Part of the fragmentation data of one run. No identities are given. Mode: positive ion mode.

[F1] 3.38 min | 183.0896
64.9666	8
91.0526	8
112.9986	6
115.0522	100
116.0516	12
117.0604	8
129.0700	26
141.0568	13
142.0663	24
143.0710	11
154.0625	10
155.0760	12
156.0753	13
168.0703	21
169.0398	11
181.0732	13
183.0897	26

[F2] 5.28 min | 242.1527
45.9195	10
77.0332	10
79.0512	9
79.9837	10
102.0436	8
105.0293	7
105.0619	7
106.0689	9
120.0382	8
123.1621	7
129.0640	9
130.0607	18
131.0664	7
137.0831	7
156.0825	8
156.1123	12
158.0561	16
159.0657	100
159.8403	10
160.0706	10
163.0583	8
167.0772	18
168.0759	12
171.0736	9
172.0722	32
173.0769	9
177.0379	10
178.0291	8
183.0678	20
183.0938	9
184.0732	95
185.0789	50
186.0800	13
198.0891	17
200.0983	8
242.1546	30

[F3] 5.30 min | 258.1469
94.0610	9
104.0476	8
105.0314	8
112.9901	10
115.0513	11
124.1105	9
128.0469	10
129.0666	17
145.0489	9
145.0968	8
152.0581	9
154.0620	19
155.0685	16
156.0778	15
158.0580	27
159.0654	39
162.0550	9
166.0625	10
168.0767	16
169.0888	9
170.0603	19
172.0831	12
177.0386	13
183.0652	48
184.0737	100
184.1229	10
185.0764	9
194.0062	9
196.0746	8
197.0854	9
198.0902	68
199.0948	19
199.8842	10
211.8340	9
212.1034	16
258.1485	14

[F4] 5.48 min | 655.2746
121.0994	11
130.1057	10
157.1352	10
164.9297	11
179.0601	9
210.0788	10
230.8320	10
235.1439	9
238.1040	8
241.1660	12
255.9608	10
258.9400	8
286.9962	8
295.0060	11
345.0917	11
368.3448	12
392.3401	9
409.1740	8
410.1508	13
437.9180	9
452.1680	12
486.1050	8
504.8396	10
516.0544	9
522.6506	8
527.0546	9
528.1230	8
536.1205	9
539.1489	8
571.9301	11
583.2722	10
596.2634	15
597.2979	9
604.3096	10
638.4644	8
655.2757	100

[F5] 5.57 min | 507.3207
105.0701	12
176.0692	12
198.0790	18
211.0795	15
212.0925	28
212.1177	14
225.0950	11
236.0926	17
237.0974	10
237.1476	10
238.1006	10
254.8580	10
263.1117	10
264.1188	15
270.9568	11
272.0901	13
294.1657	10
320.9417	13
334.1923	11
338.1564	15
352.1770	16
363.1624	11
365.1852	43
365.2262	13
378.2316	11
379.2363	12
387.1905	10
388.8707	14
392.2491	11
412.0891	11
451.1716	10
461.3101	10
477.3215	11
489.3050	18
490.3095	12
507.3191	100

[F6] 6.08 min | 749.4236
119.0829	11
120.0875	5
157.0678	4
261.0458	4
330.2574	4
335.2150	6
336.2115	8
337.1426	5
415.2045	11
416.2106	7
437.1920	100
437.4520	5
438.1964	32
439.1941	8

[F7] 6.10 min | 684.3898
268.1675	13
270.1843	100
271.1882	18

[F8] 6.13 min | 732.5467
89.0512	14
105.9340	13
115.0792	13
117.0895	35
119.0865	17
175.1294	41
176.1328	14
184.0743	14
186.9284	15
208.1327	12
221.0022	12
233.1709	21
234.1756	11
234.2243	13
273.2198	17
291.2249	12
319.3062	15
339.2927	14
343.1227	11
349.2552	19
373.2332	12
437.1955	100
438.1874	12
439.1963	14
447.1645	11
455.0897	12
473.1793	15
474.2523	11
476.2675	10
516.2217	15
573.1196	11
576.1074	11
589.5402	12
597.1670	12
599.0388	12
716.5342	12

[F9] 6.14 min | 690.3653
146.0565	11
175.0580	9
197.1230	7
200.1432	7
202.1055	7
225.0964	7
256.2409	11
260.1603	10
265.9932	7
271.1816	7
272.2018	7
273.1278	10
273.1640	8
274.1494	21
274.1791	34
274.2718	8
275.1554	10
275.1833	16
276.1582	100
276.2131	7
277.1621	25
278.1975	7
279.1367	7
367.0603	10
435.4465	8
437.1407	7
437.1926	59
438.1923	16
464.7716	8
475.0579	8
489.1305	7
513.1223	9
517.2385	8
527.2922	9
609.0104	8
633.0663	7

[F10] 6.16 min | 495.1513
81.0666	8
83.0348	15
124.9914	9
133.0633	12
133.0977	14
135.1167	10
143.0258	10
148.9852	13
166.1497	11
167.9844	8
184.0700	14
195.1294	9
199.8338	11
202.0996	13
203.0163	11
205.0751	14
211.0421	9
279.0700	7
303.1300	10
322.0576	8
337.1974	8
348.8798	9
351.1596	9
357.0739	8
384.8356	16
391.9227	11
402.2538	8
404.2138	9
413.2970	9
435.1889	10
436.8784	8
437.1943	100
437.2649	8
438.1983	35
453.1660	9
470.4671	9

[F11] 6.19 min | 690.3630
119.0863	6
136.0610	5
180.8893	6
207.9803	5
267.3235	6
270.1818	7
271.1858	19
272.0113	5
272.1195	7
272.1976	100
273.2028	58
273.2488	6
274.1809	18
275.1782	7
276.1599	14
277.1615	10
278.1803	4
279.9237	5
280.0235	5
327.2006	5
343.1219	8
352.8413	4
371.2342	4
437.1929	16
437.2644	6
438.1999	9
478.0512	6
490.1888	5
496.2682	5
498.8801	7
591.0410	5
601.1339	5
606.0398	5
608.9012	5
609.1219	5
653.0067	7

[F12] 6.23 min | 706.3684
159.1124	5
186.0730	5
198.9495	6
262.1615	4
264.1254	5
288.1961	7
289.1932	10
290.1434	4
290.1975	5
290.9091	6
311.1317	4
353.2263	6
368.0279	4
409.1205	4
416.1145	5
436.2179	5
437.1927	100
438.1934	21
438.2346	5
438.3005	4
439.1898	7
453.1489	5
453.1828	5
497.1975	7
517.9026	4
525.2166	4
590.0030	4
603.1613	4
649.3194	4

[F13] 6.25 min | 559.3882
172.0749	5
270.1838	66
271.1869	19
272.1988	100
273.2049	16
274.2087	7
288.1945	99
288.2320	4
289.1989	23
292.1676	6

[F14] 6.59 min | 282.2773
116.9396	8
118.0623	9
125.0579	7
130.0623	7
132.0834	7
145.0512	7
146.0574	23
149.0941	7
152.0654	8
154.0619	7
156.0776	7
159.0640	26
160.0677	11
168.0766	8
172.0745	59
173.0803	15
177.0332	7
182.0955	13
183.0666	17
184.0735	100
185.0809	13
186.0530	18
186.0904	7
188.0669	8
195.0764	8
196.0800	8
196.1050	8
198.0895	29
199.0571	11
199.0968	32
202.0880	9
205.0890	7
212.1040	10
226.1247	12
227.1157	9
254.1189	8

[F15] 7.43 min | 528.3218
77.9470	6
98.0906	7
110.0908	7
124.9937	5
125.0559	7
132.0220	6
133.1046	6
135.1168	10
140.1377	6
147.0793	7
169.0477	9
169.0942	5
170.1143	5
171.1296	6
174.1228	6
176.0615	6
187.0579	10
188.0580	14
211.1289	100
212.1318	10
237.0744	6
253.1520	7
271.2321	6
288.2032	7
296.9452	6
301.1530	5
322.2541	6
341.2102	5
357.1878	59
358.1884	14
359.1907	5
381.2602	81
382.2644	30
391.2778	5
423.2826	6
528.3226	31

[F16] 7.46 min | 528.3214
101.0682	11
105.0559	8
127.0423	8
147.0744	8
169.0447	14
173.0123	9
187.0565	24
188.0581	10
191.1594	9
211.1282	100
212.1329	27
213.1295	8
222.0969	9
232.0629	10
233.0694	7
264.0092	7
271.1632	11
282.7384	8
286.1750	7
313.1584	7
326.0550	7
353.3162	9
354.3071	7
357.1862	64
358.1898	15
381.2589	97
382.2665	15
383.2744	8
391.3681	9
393.3724	7
409.0966	7
423.2824	9
467.3119	10
491.3875	8
524.6475	7
528.3182	49

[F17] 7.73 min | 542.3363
81.0666	16
84.0760	24
98.9192	13
102.0894	35
103.0382	13
104.0476	17
154.1194	14
169.0520	14
184.9844	14
186.9879	13
187.0544	15
187.0885	13
194.0173	16
197.0668	15
211.1279	71
212.1321	28
214.0823	13
225.1452	51
229.1345	13
242.2867	24
279.2525	14
283.2629	20
286.1714	13
340.3195	96
341.3146	17
344.1650	18
357.1876	30
358.1929	15
359.2256	15
371.1999	30
395.2762	100
396.2847	17
398.2763	13
486.3675	13
502.2873	14
542.3365	53

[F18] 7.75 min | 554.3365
81.0683	7
107.0868	9
133.0815	10
155.1031	6
158.9794	6
159.1173	7
168.0408	6
169.0455	13
180.1400	8
181.1515	7
187.0543	21
209.1545	7
211.1265	91
212.0915	6
212.1316	17
213.0219	8
215.1569	8
226.0364	8
226.1022	6
237.1322	8
238.1466	6
242.2875	6
260.1631	19
287.0901	7
293.2191	7
308.1301	7
357.1869	55
358.1905	28
407.2749	100
408.2803	21
409.2810	10
457.1691	6
479.3082	6
552.1547	7
552.4070	6
554.3372	57

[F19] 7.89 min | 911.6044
158.0310	10
171.1451	18
189.1363	11
198.1513	11
207.9921	13
233.1726	10
243.2263	10
301.1391	10
310.1753	15
331.2518	13
369.3488	10
381.2524	11
386.2800	9
391.9031	10
393.1083	9
426.3185	10
460.1286	10
504.2277	9
532.2838	10
535.4393	11
548.0570	9
552.2349	9
553.1415	12
553.3340	100
554.3353	29
556.3488	16
561.3679	11
575.3199	13
579.2829	11
580.9363	9
582.2546	12
586.2380	11
617.4081	13
783.5032	10
783.5755	10
908.2512	11

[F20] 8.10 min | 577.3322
104.9911	5
125.0937	5
149.0167	8
150.0401	5
153.1240	5
160.1095	4
184.0664	4
194.8935	5
207.1128	6
227.2038	4
233.1129	18
234.1096	4
261.1454	8
272.2117	5
325.1976	5
379.1698	100
380.1757	13
381.1708	12
407.2007	29
408.2044	7
577.3325	5

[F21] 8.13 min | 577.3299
103.0482	8
104.0759	7
104.9885	17
117.0880	8
133.1044	6
136.1143	6
140.0692	8
185.1601	9
215.1073	7
226.1380	6
233.1098	18
235.7322	6
248.1304	8
250.1745	7
260.1565	6
262.1515	6
265.1794	7
266.2520	9
272.0900	6
275.1086	6
278.1306	7
288.2076	8
310.1786	7
343.1292	6
379.1685	100
380.1725	30
381.1713	10
395.3654	8
407.0599	7
407.2004	41
408.2008	12
410.3112	7
423.2449	6
507.2759	6
519.2766	6
577.3301	12

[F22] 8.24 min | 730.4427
129.0565	5
153.0577	4
163.1068	4
163.1473	7
181.1625	10
184.0706	17
185.0736	6
199.1650	10
201.1766	6
214.0797	4
222.0910	4
239.1599	13
254.1131	4
258.0961	6
260.1662	5
262.8735	4
293.1181	4
315.1052	40
316.1075	6
317.1675	4
333.1122	5
339.2893	5
363.7465	5
385.2167	5
385.2234	6
437.3240	64
438.3267	16
439.3304	7
503.2516	5
531.2768	25
532.2850	11
535.4210	5
583.3810	37
584.3784	6
585.3882	5
730.4442	100

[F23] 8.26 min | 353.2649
65.0371	28
95.0818	36
97.1085	40
107.0828	40
109.1021	40
123.0851	28
148.0935	19
159.0638	75
159.0848	27
160.1145	42
172.0743	100
172.0993	54
173.0795	40
186.0993	32
190.1080	28
198.0701	37
206.0784	26
213.1091	31
225.0425	29
228.1336	39
253.0967	31
264.2579	26
276.1617	28
281.1560	23
298.2036	35
339.2630	25

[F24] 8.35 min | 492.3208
89.0698	6
97.0595	6
120.0472	4
144.0619	6
147.1153	5
155.0636	4
180.1230	5
184.1661	5
212.0917	8
247.7801	5
251.0449	30
252.0492	10
271.9067	5
272.7859	4
279.2360	5
283.1696	5
302.1333	5
307.1095	61
307.1697	5
308.1120	17
309.1097	6
322.3466	9
341.1880	5
349.2697	5
353.2637	7
363.1713	100
364.1696	22
364.3948	4
365.1698	13
366.1654	6
398.4749	5
419.2334	23
420.2346	11
421.2425	5
421.2764	5
475.2867	4

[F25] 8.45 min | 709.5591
51.9225	5
121.8730	4
134.0766	6
149.0168	4
154.1295	4
164.1750	5
165.0141	5
184.0719	7
220.0487	4
233.2213	5
239.0898	4
259.1673	4
275.1158	5
322.1008	5
348.2974	5
350.2112	6
351.0594	4
353.2660	80
353.8510	5
354.2670	19
377.3163	5
377.4350	5
378.3470	7
379.2799	100
379.3968	5
380.2838	12
381.2774	8
399.1820	6
407.2013	4
417.3202	5
429.3122	5
439.3338	4
498.2730	4
613.4534	5
674.2808	5
694.2331	4

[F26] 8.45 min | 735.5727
85.0267	7
129.0535	5
139.1089	5
145.0875	6
163.1678	5
163.1932	5
166.1653	5
171.1408	7
183.1765	10
184.0714	94
184.1798	7
185.0745	29
189.1572	6
191.1293	5
199.1659	6
213.0804	5
221.1398	8
225.1761	5
227.1351	6
260.1668	17
265.1476	5
293.1191	8
339.1352	6
350.1960	6
377.3307	6
378.2968	5
379.2821	100
380.2829	26
381.2854	5
387.2420	6
406.3352	5
421.2361	6
446.2117	5
519.2659	5
603.5478	5
706.5068	6

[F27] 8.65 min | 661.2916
659.2863	100
661.2899	11

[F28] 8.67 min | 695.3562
123.0388	13
153.1240	12
171.1529	14
184.0791	16
191.0302	14
192.1391	11
212.0889	10
217.9949	14
264.2648	10
293.1854	12
337.0441	12
393.0922	11
420.3100	11
425.1534	13
440.3423	12
469.1141	15
520.9338	12
525.1843	18
533.0315	11
554.4559	10
577.5208	14
581.2394	67
581.3315	10
582.2548	14
598.4982	11
600.5181	11
637.3075	56
638.3037	27
639.3060	15
639.3937	10
640.3239	11
650.6321	10
659.2850	100
659.3777	10
692.2985	11
692.4884	12

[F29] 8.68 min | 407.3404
86.0987	4
107.0828	2
111.1130	3
117.0644	3
125.0024	2
171.0719	3
182.0792	12
183.0832	2
184.0739	5
194.0007	2
194.9932	2
195.0898	3
197.1087	3
198.0895	2
201.1651	2
208.1725	2
209.1029	2
211.1286	2
245.1708	3
247.2295	2
261.0103	2
262.2483	2
264.2705	2
265.2734	2
278.0876	2
312.1633	2
324.3519	2
327.9888	3
360.2889	2
362.2310	2
405.3369	2
407.3413	100

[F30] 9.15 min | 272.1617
105.9012	14
106.0609	12
106.9718	11
114.9512	12
117.9653	12
119.0691	12
130.9506	10
132.0608	10
144.0787	10
146.0573	18
147.0641	35
148.0813	11
150.0913	13
159.0692	30
160.0593	10
168.9856	13
172.0723	17
174.0536	26
175.0617	100
175.9850	15
176.0588	10
184.0756	12
185.9864	11
186.0539	40
188.0702	45
199.0506	9
200.0657	13
201.0695	9
202.0874	10
212.1150	10
213.1035	15
215.1018	9
228.1007	9
230.1455	11
255.1186	9
272.1600	31

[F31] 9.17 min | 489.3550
107.0829	14
123.1138	11
135.1144	12
137.0555	13
211.0756	12
211.1304	26
212.0948	14
213.1209	13
214.1640	13
217.1408	12
252.1174	11
253.1981	12
265.0548	12
265.1604	10
301.2126	100
301.2565	11
302.2187	28
302.2510	16
303.2207	13
305.1021	11
305.1368	10
307.0985	11
319.2953	11
321.1254	13
322.2933	10
324.3880	11
329.3875	10
364.1750	10
377.1886	15
377.2533	14
378.1817	10
378.2115	13
417.2063	9
473.4688	11
474.3127	10
487.3922	15

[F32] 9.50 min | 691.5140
89.0643	14
109.1022	21
140.0648	11
152.1196	13
184.0730	16
186.0759	12
203.1297	13
204.0828	10
206.1327	13
242.8483	15
250.2522	11
264.2774	14
285.1704	11
304.1842	11
308.1620	11
308.2981	10
309.1534	10
311.2581	10
313.2742	11
337.2888	10
350.1844	11
411.2466	12
415.3163	11
432.3354	11
515.8873	14
518.3917	11
523.3643	11
536.5164	10
564.4573	12
617.4429	14
671.1508	10
684.7222	10
688.4794	11
688.7173	12
689.4998	26
691.5089	100

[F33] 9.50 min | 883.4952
86.1098	13
104.1065	12
105.1089	17
133.0771	22
133.1023	13
147.1034	14
164.1036	13
184.0732	23
217.1564	12
268.0069	15
283.0136	13
305.9800	100
306.0405	20
306.9749	13
314.3098	13
316.8914	15
322.0186	13
353.2640	12
430.0743	15
472.1418	15
537.3732	12
575.7636	12
579.2711	15
581.5643	13
606.5494	14
608.3578	14
703.6161	12
709.5163	13
784.5944	14
815.5191	13
824.6105	13
825.7183	13
866.5287	12
880.5565	14
881.7217	13
883.4901	26

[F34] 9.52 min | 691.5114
139.1111	11
149.1308	9
201.0778	9
227.1348	11
235.2230	11
242.2785	13
243.1518	9
261.1646	13
265.2541	9
270.7606	13
279.1596	9
287.1476	9
291.2178	16
296.1234	10
305.1887	10
308.1646	15
311.2930	10
337.2265	10
351.2191	9
366.1349	11
368.2033	9
370.3044	10
375.2479	9
387.3433	9
388.1575	9
397.2342	9
408.3235	15
410.2593	10
429.2869	9
433.2998	9
549.4780	9
552.5243	9
688.6851	13
689.4935	10
689.5683	13
691.5070	100

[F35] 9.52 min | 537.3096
82.0631	8
111.0481	11
122.1034	11
126.0582	12
129.0669	10
133.0813	9
167.0375	10
167.1557	11
168.0400	12
174.0492	7
197.0948	9
219.0910	9
221.1438	7
260.1761	9
260.2274	10
268.2607	8
277.1636	8
278.2071	8
281.0527	11
281.2917	7
282.2767	14
284.2804	17
284.3081	8
293.1921	9
299.3046	10
337.2886	9
344.0767	10
351.8640	8
386.2329	11
392.3832	11
397.4041	8
401.3013	9
439.3625	9
456.0523	9
462.2416	10
537.3080	100

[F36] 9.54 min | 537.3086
119.0842	13
135.0011	11
139.0712	12
139.9541	13
144.0833	15
146.9104	10
184.0690	13
196.0579	13
198.1315	17
208.1238	10
210.1794	12
241.0361	13
253.1441	11
254.2491	13
267.2587	16
280.0936	10
282.2749	52
283.7552	12
285.0191	15
286.1731	16
293.1172	11
299.3018	14
301.1354	10
350.1195	12
374.1396	10
396.0143	11
397.3802	12
406.8036	13
448.9100	18
461.2516	10
477.2174	10
478.4124	11
498.3300	10
501.2587	12
535.3420	12
537.3065	100

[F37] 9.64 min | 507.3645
86.0949	6
107.0662	4
119.0667	5
132.1034	4
140.0645	6
151.1450	4
166.0572	5
174.1434	8
195.0925	13
196.1003	10
212.2420	6
213.0653	5
229.1463	4
239.2336	6
242.8168	5
251.1235	7
251.2054	5
282.2934	4
297.2598	5
306.3736	6
313.2697	7
314.2958	5
349.2766	5
361.3459	4
366.2980	5
392.2369	5
404.3050	6
412.3148	5
426.2068	5
445.2064	5
463.3486	6
487.5074	5
493.3300	6
504.3249	5
505.4004	5
507.3633	100

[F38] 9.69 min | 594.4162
133.0814	20
135.1141	15
184.0715	19
205.1089	16
211.0864	67
211.1063	19
212.0883	16
249.1585	17
261.1707	24
281.2056	15
282.2767	20
295.1112	14
308.1822	15
310.3060	41
311.0190	17
314.2105	24
315.2035	22
322.2355	17
327.3803	20
329.3075	16
339.2918	18
347.1584	17
389.7212	16
394.7726	14
405.2929	20
531.3934	15
537.2509	28
549.4903	15
561.4940	14
568.6532	16
576.3922	16
580.3986	22
581.4527	16
590.5558	14
592.4120	20
594.4126	100

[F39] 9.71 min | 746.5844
87.0420	6
95.0860	8
97.0967	6
99.0833	7
101.0680	7
115.0725	5
117.0858	6
124.9979	10
125.0935	5
163.1421	5
164.0065	6
183.7938	5
184.0729	100
203.1265	6
219.0614	5
251.1142	6
267.2650	9
268.2702	6
302.1883	5
304.1815	6
308.2949	11
313.2810	6
337.2869	6
347.0363	6
364.2426	6
431.2245	7
582.2202	5
603.5278	16
604.5307	10
605.5491	42
606.5578	13
606.6711	7
607.5540	7
633.5784	5
708.4934	7
724.4672	5

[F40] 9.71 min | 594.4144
89.0547	11
123.1136	11
133.0952	11
137.0645	12
152.0139	15
168.1001	12
179.1768	12
184.0661	15
184.0877	12
194.1224	13
211.0887	43
261.0840	12
280.2697	15
288.1917	12
307.3035	12
309.1847	15
310.0487	12
310.3058	35
310.3604	25
311.3012	17
316.2153	11
327.3343	20
336.3177	14
338.1613	13
411.3860	16
412.3795	12
413.2640	11
464.5348	11
503.4059	11
559.9642	14
576.3923	13
579.3792	11
591.3068	14
591.3854	19
592.4481	11
594.4180	100

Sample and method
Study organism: Homo sapiens
MS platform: maXis
Preparation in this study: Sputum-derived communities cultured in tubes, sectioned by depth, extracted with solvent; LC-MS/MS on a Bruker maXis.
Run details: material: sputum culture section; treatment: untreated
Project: 3D WinCF Tubes
